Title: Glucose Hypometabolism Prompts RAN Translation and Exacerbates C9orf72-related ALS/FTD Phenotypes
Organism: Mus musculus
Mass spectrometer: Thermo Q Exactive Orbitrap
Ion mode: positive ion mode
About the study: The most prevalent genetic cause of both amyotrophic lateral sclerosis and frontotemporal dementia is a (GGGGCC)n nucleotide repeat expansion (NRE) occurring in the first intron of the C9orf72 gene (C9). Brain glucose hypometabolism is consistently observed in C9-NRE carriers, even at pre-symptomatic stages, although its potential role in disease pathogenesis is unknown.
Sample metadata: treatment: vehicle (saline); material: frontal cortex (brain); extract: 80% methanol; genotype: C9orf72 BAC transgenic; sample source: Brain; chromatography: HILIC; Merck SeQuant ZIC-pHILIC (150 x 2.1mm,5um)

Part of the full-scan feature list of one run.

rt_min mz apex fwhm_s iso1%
1.15 170.128 4.4e4 38 -
1.31 265.176 4.3e4 44 -
1.49 101.107 2.6e4 32 -
1.51 153.065 3.1e4 48 -
1.54 100.112 2.1e5 27 7
1.70 163.125 2.3e4 20 -
1.74 104.107 2.2e5 19 6
1.76 163.139 2.1e4 11 -
1.83 554.173 2.9e4 12 -
1.83 206.991 2.4e4 38 -
1.85 628.191 2.7e4 5 -
1.88 78.880 3.7e4 13 -
1.88 551.100 3.0e4 10 -
1.88 88.664 2.9e4 5 -
1.88 91.054 2.7e4 9 -
1.90 669.752 1.8e5 13 141
1.90 929.573 1.4e5 14 119
1.90 684.427 1.4e5 13 39
1.90 951.586 1.3e5 12 119
1.90 528.835 8.9e4 13 48
1.90 973.598 7.9e4 16 85
1.90 699.102 7.8e4 14 -
1.90 685.096 7.5e4 13 72
1.90 995.611 4.9e4 9 85
1.90 540.344 4.5e4 13 -
1.90 449.347 3.8e4 22 -
1.90 91.110 2.8e4 6 -
1.90 562.106 2.8e4 5 -
1.92 655.077 3.1e5 14 100
1.92 907.560 2.7e5 16 93
1.92 506.823 1.7e5 8 47
1.92 496.067 9.4e4 10 -
1.92 435.281 8.9e4 16 -
1.92 540.093 6.9e4 6 -
1.92 713.778 5.1e4 12 -
1.92 684.200 4.6e4 25 -
1.92 699.771 3.7e4 9 -
1.92 93.501 2.7e4 13 -
1.92 86.162 2.6e4 14 -
1.92 316.283 2.2e4 8 -
1.94 666.921 2.7e5 14 -
1.94 434.311 2.5e5 25 31
1.94 507.074 1.3e5 13 33
1.94 495.816 1.2e5 10 -
1.94 518.080 1.1e5 10 -
1.94 81.271 8.6e4 16 -
1.94 529.087 8.4e4 14 -
1.94 398.240 6.5e4 14 -
1.94 86.163 6.1e4 14 -
1.94 83.773 5.5e4 14 -
1.94 88.609 4.8e4 13 -
1.94 93.557 2.6e4 9 -
1.96 886.550 1.8e5 18 22
1.96 517.829 1.3e5 10 64
1.96 387.191 1.1e5 16 -
1.96 952.588 6.4e4 12 -
1.96 73.933 4.0e4 14 -
1.96 81.270 4.0e4 13 -
1.96 524.651 3.8e4 8 -
1.96 755.945 3.7e4 19 -
1.96 931.076 3.7e4 9 -
1.96 88.665 3.6e4 10 -
1.96 758.218 3.3e4 19 -
1.96 690.409 3.3e4 10 -
1.96 91.111 3.2e4 8 -
1.96 74.045 2.8e4 9 -
1.96 393.258 2.7e4 8 -
1.96 81.326 2.7e4 12 -
1.96 83.829 2.5e4 10 -
1.96 71.543 2.4e4 13 -
1.96 73.988 2.2e4 14 -
1.96 689.908 2.2e4 8 -
1.98 71.488 1.1e5 17 -
1.98 73.934 1.1e5 16 -
1.98 76.380 1.1e5 14 -
1.98 553.687 9.6e4 18 -
1.98 78.826 9.4e4 16 -
1.98 887.051 8.8e4 16 -
1.98 442.336 7.9e4 13 -
1.98 76.435 7.7e4 13 -
1.98 909.064 7.3e4 13 -
1.98 83.717 7.3e4 16 -
1.98 71.544 6.6e4 14 -
1.98 78.881 6.5e4 13 -
1.98 73.990 6.4e4 17 -
1.98 81.327 5.9e4 14 -
1.98 699.437 5.4e4 12 -
1.98 667.422 5.4e4 16 -
1.98 843.526 5.4e4 10 -
1.98 627.063 5.3e4 14 -
1.98 86.219 4.8e4 14 -
1.98 313.197 4.8e4 21 -
1.98 539.842 4.7e4 12 -
1.98 974.601 4.5e4 14 -
1.98 78.824 4.3e4 14 -
1.98 76.379 4.1e4 16 -
1.98 517.656 4.1e4 16 -
1.98 733.932 3.8e4 17 68
1.98 91.055 3.8e4 12 -
1.98 509.995 3.7e4 6 -
1.98 503.317 3.3e4 9 -
1.98 76.434 3.0e4 14 -
1.98 83.716 2.9e4 13 -
1.98 76.491 2.9e4 8 -
1.98 78.937 2.7e4 12 -
1.98 86.218 1.9e4 12 -
2.01 195.137 2.2e5 16 13
2.01 434.947 1.6e5 10 -
2.01 684.762 1.4e5 13 -
2.01 366.283 1.3e5 17 22
2.01 404.218 9.4e4 16 -
2.01 450.625 8.5e4 14 -
2.01 473.298 7.6e4 13 -
2.01 310.221 7.2e4 13 -
2.01 163.111 5.3e4 12 -
2.01 714.112 5.3e4 13 -
2.01 71.487 4.1e4 14 -
2.01 711.919 3.1e4 18 114
2.01 308.206 2.8e4 8 -
2.03 511.326 3.8e5 18 -
2.03 205.143 1.5e5 10 -
2.03 222.169 8.8e4 12 -
2.03 145.122 5.6e4 17 -
2.03 181.122 5.5e4 14 -
2.03 293.195 5.1e4 13 -
2.03 123.080 4.5e4 25 -
2.03 645.881 3.5e4 16 -
2.03 623.868 3.5e4 10 -
2.03 75.044 3.1e4 9 -
2.05 489.312 2.4e5 18 45
2.05 445.286 7.9e4 20 -
2.05 322.184 7.4e4 10 -
2.05 340.268 6.0e4 13 -
2.05 667.895 4.1e4 21 -
2.05 149.096 3.8e4 16 -
2.05 458.956 3.6e4 16 -
2.05 240.231 3.5e4 29 -
2.05 230.174 3.4e4 13 -
2.05 488.307 3.3e4 13 -
2.05 87.044 3.2e4 8 -
2.05 227.163 3.0e4 12 -
2.05 79.989 2.7e4 30 -
2.07 467.300 1.5e5 18 45
2.07 250.200 8.9e4 10 -
2.07 423.273 8.0e4 14 47
2.07 265.200 7.9e4 13 -
2.07 324.237 6.7e4 16 -
2.07 310.257 4.6e4 13 -
2.07 473.634 4.3e4 13 -
2.07 191.163 4.1e4 20 -
2.07 292.174 3.3e4 8 -
2.07 388.195 2.9e4 12 -
2.09 266.159 1.9e5 10 -
2.09 511.827 1.9e5 18 31
2.09 289.236 1.1e5 16 -
2.09 282.226 8.9e4 12 -
2.09 278.159 7.4e4 13 -
2.09 401.260 6.3e4 20 -
2.09 286.273 4.0e4 26 -
2.09 72.071 3.7e4 17 -
2.09 206.991 2.9e4 9 -
2.09 112.039 2.4e4 13 -
2.11 228.195 2.9e5 16 12
2.11 332.295 2.3e5 20 22
2.11 212.143 2.2e5 16 23
2.11 249.132 1.8e5 10 -
2.11 233.174 1.5e5 14 17
2.11 266.195 9.5e4 10 -
2.11 367.268 8.7e4 13 -
2.11 385.297 8.6e4 16 -
2.11 331.299 6.2e4 18 -
2.11 261.132 5.6e4 14 -
2.11 389.249 5.5e4 14 -
2.11 289.286 5.3e4 22 -
2.11 271.114 4.6e4 8 -
2.11 316.211 4.5e4 12 -
2.11 222.184 3.8e4 20 -
2.11 235.153 2.5e4 9 -
2.14 332.314 2.0e5 24 23
2.14 249.169 1.0e5 10 -
2.14 214.179 9.9e4 14 -
2.14 224.185 5.3e4 14 -
2.14 236.148 4.8e4 9 -
2.14 490.316 4.6e4 13 -
2.14 280.115 3.4e4 8 -
2.14 250.177 3.2e4 24 -
2.14 400.289 2.9e4 9 -
2.16 239.088 3.5e5 10 10
2.16 217.106 1.9e5 13 -
2.16 175.132 1.4e5 12 -
2.16 207.158 9.3e4 10 -
2.16 288.267 4.5e4 17 -
2.16 173.080 4.0e4 9 -
2.16 219.122 3.5e4 8 -
2.16 113.059 3.3e4 10 -
2.16 163.125 2.0e4 39 -
2.18 234.133 1.5e5 12 -
2.18 117.091 6.6e4 18 -
2.18 243.206 6.6e4 14 -
2.18 608.383 5.8e4 13 -
